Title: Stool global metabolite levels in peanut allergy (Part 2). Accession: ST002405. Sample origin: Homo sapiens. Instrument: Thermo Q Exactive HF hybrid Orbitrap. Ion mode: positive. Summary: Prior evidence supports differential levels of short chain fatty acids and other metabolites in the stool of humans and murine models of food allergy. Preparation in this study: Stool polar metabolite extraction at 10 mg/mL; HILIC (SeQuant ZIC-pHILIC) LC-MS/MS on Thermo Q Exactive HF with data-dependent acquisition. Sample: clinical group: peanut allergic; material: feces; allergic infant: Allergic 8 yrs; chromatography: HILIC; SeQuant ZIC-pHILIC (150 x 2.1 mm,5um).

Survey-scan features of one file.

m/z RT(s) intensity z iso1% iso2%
153.066 439 1.6e5 - - -
175.097 439 1.5e5 - - -
304.174 439 1.4e5 - - -
302.107 439 1.3e5 - - -
229.156 439 1.2e5 - - -
314.122 439 1.2e5 - - -
218.139 439 1.2e5 - - -
199.072 440 7.0e5 - - -
218.103 440 4.8e5 - - -
194.082 440 2.8e5 - - -
243.124 440 2.5e5 - - -
267.135 440 2.5e5 - - -
254.115 440 2.2e5 - - -
196.083 440 2.0e5 - - -
279.124 440 2.0e5 - - -
116.071 440 1.8e5 - - -
148.097 440 1.6e5 - - -
323.198 440 1.5e5 - - -
157.086 440 1.5e5 - - -
258.098 440 1.4e5 - - -
241.128 440 1.2e5 - - -
169.033 440 1.2e5 - - -
239.139 440 1.2e5 - - -
203.140 440 1.2e5 - - -
311.159 440 1.2e5 - - -
186.113 442 7.2e5 - - -
240.087 442 6.5e5 1 13 -
216.087 442 6.4e5 - - -
184.097 442 5.7e5 - - -
476.236 442 5.0e5 - - -
174.149 442 4.6e5 - - -
252.195 442 4.2e5 - - -
152.071 442 4.0e5 - - -
254.112 442 2.8e5 - - -
203.049 442 2.6e5 - - -
139.076 442 2.3e5 - - -
248.112 442 2.0e5 - - -
229.064 442 2.0e5 - - -
159.009 442 2.0e5 - - -
202.144 442 1.8e5 - - -
330.204 442 1.5e5 - - -
163.097 442 1.5e5 - - -
284.148 442 1.4e5 - - -
263.104 442 1.4e5 - - -
159.113 442 1.3e5 - - -
154.087 442 1.3e5 - - -
215.049 442 1.3e5 - - -
246.134 443 6.0e5 1 16 -
198.076 443 5.1e5 - - -
206.103 443 3.6e5 - - -
260.148 443 3.4e5 - - -
178.087 443 2.9e5 - - -
174.023 443 2.8e5 - - -
261.111 443 2.5e5 - - -
258.133 443 2.4e5 - - -
189.124 443 2.3e5 - - -
260.114 443 2.2e5 - - -
227.140 443 2.1e5 - - -
269.151 443 2.0e5 - - -
251.115 443 1.9e5 - - -
279.121 443 1.5e5 - - -
199.144 443 1.4e5 - - -
180.102 443 1.4e5 - - -
295.165 443 1.2e5 - - -
268.139 445 5.2e5 - - -
300.339 445 3.9e5 - - -
246.144 445 3.3e5 - - -
111.045 445 2.4e5 - - -
142.050 445 1.7e5 - - -
203.103 445 1.7e5 - - -
234.098 445 1.7e5 - - -
303.146 445 1.5e5 - - -
139.098 445 1.4e5 - - -
73.029 445 1.2e5 - - -
206.140 445 1.2e5 - - -
246.134 446 7.3e5 1 13 -
268.141 446 6.2e5 - - -
224.093 446 4.3e5 - - -
217.155 446 3.9e5 - - -
170.082 446 2.9e5 - - -
210.134 446 2.8e5 - - -
272.114 446 2.5e5 - - -
330.200 446 2.2e5 - - -
271.130 446 2.0e5 - - -
293.151 446 1.9e5 - - -
325.186 446 1.6e5 - - -
196.061 446 1.5e5 - - -
287.123 446 1.5e5 - - -
145.086 446 1.5e5 - - -
238.041 446 1.4e5 - - -
183.113 446 1.2e5 - - -
476.233 448 5.5e5 1 27 -
313.138 448 4.2e5 - - -
171.113 448 4.0e5 - - -
410.219 448 3.5e5 - - -
248.114 448 3.2e5 - - -
252.197 448 3.0e5 - - -
242.103 448 2.8e5 - - -
188.103 448 2.3e5 - - -
138.026 448 1.8e5 - - -
